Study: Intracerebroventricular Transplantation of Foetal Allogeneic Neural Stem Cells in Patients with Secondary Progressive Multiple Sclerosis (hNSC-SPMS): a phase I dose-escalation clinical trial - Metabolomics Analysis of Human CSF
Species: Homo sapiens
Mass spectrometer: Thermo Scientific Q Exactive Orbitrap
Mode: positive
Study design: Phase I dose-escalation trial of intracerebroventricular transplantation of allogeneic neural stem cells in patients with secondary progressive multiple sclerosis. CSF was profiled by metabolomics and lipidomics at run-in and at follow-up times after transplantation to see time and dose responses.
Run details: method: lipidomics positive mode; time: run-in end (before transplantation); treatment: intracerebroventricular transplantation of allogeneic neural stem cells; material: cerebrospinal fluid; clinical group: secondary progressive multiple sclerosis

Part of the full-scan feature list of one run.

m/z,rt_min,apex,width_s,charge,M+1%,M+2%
342.072,4.78,1.1e5,5,-,-,-
326.094,4.78,1.1e5,5,-,-,-
177.080,4.78,1.1e5,7,-,-,-
241.086,4.78,1.1e5,7,-,-,-
225.109,4.78,1.1e5,7,-,-,-
237.101,4.78,1.0e5,8,-,-,-
217.111,4.78,8.9e4,5,-,-,-
158.049,4.78,8.4e4,7,-,-,-
143.055,4.78,8.2e4,7,-,-,-
260.154,4.78,8.1e4,7,-,-,-
140.986,4.78,7.4e4,8,-,-,-
305.110,4.78,7.1e4,5,-,-,-
201.097,4.78,7.0e4,5,-,-,-
176.983,4.78,7.0e4,8,-,-,-
179.077,4.78,6.8e4,8,-,-,-
160.017,4.78,6.6e4,8,-,-,-
180.045,4.78,6.5e4,7,-,-,-
319.018,4.78,6.3e4,5,-,-,-
142.035,4.78,6.3e4,8,-,-,-
216.091,4.78,6.1e4,7,-,-,-
261.155,4.78,5.4e4,5,-,-,-
277.169,4.78,5.4e4,7,-,-,-
279.184,4.78,5.3e4,7,-,-,-
379.075,4.78,5.3e4,5,-,-,-
158.973,4.78,5.3e4,8,-,-,-
179.048,4.78,5.1e4,7,-,-,-
279.112,4.78,4.9e4,5,-,-,-
195.054,4.78,4.8e4,7,-,-,-
238.061,4.78,4.7e4,7,-,-,-
237.064,4.78,4.5e4,7,-,-,-
285.067,4.78,4.5e4,8,-,-,-
258.138,4.78,3.8e4,7,-,-,-
496.340,4.78,3.7e4,5,-,-,-
217.075,4.78,3.3e4,5,-,-,-
524.372,4.78,2.6e4,5,-,-,-
284.331,4.78,2.6e4,5,-,-,-
222.005,4.78,2.2e4,7,-,-,-
216.028,4.78,2.2e4,5,-,-,-
368.425,4.78,2.2e4,8,-,-,-
178.050,4.80,1.5e5,7,-,-,-
141.984,4.80,1.3e5,5,-,-,-
220.028,4.80,1.2e5,7,-,-,-
161.014,4.80,9.9e4,7,-,-,-
175.985,4.80,9.3e4,7,-,-,-
155.996,4.80,9.0e4,7,-,-,-
241.036,4.80,8.9e4,5,-,-,-
181.015,4.80,8.5e4,7,-,-,-
197.022,4.80,7.6e4,7,-,-,-
140.996,4.80,7.0e4,5,-,-,-
157.975,4.80,6.7e4,7,-,-,-
160.007,4.80,5.3e4,5,-,-,-
183.010,4.80,5.3e4,5,-,-,-
216.053,4.80,5.1e4,7,-,-,-
204.994,4.80,4.5e4,7,-,-,-
182.022,4.80,4.5e4,5,-,-,-
175.001,4.80,4.2e4,4,-,-,-
177.981,4.80,4.0e4,5,-,-,-
261.181,4.80,3.8e4,7,-,-,-
157.991,4.80,3.6e4,5,-,-,-
216.017,4.80,3.6e4,5,-,-,-
202.129,4.80,2.3e4,9,-,-,-
247.167,4.83,9.6e4,12,1,15,-
146.165,4.83,4.5e4,4,-,-,-
280.954,4.83,4.1e4,5,-,-,-
281.952,4.83,2.3e4,5,-,-,-
154.120,4.85,4.8e4,8,-,-,-
140.105,4.85,3.4e4,8,-,-,-
362.958,4.85,3.0e4,7,-,-,-
233.150,4.85,1.7e4,5,-,-,-
379.131,4.85,1.4e4,5,-,-,-
424.218,4.85,1.1e4,7,-,-,-
301.141,4.85,9.9e3,5,-,-,-
164.921,4.87,5.7e4,9,-,-,-
204.913,4.89,1.2e4,5,-,-,-
313.025,4.89,9.2e3,5,-,-,-
207.149,4.91,1.1e4,7,-,-,-
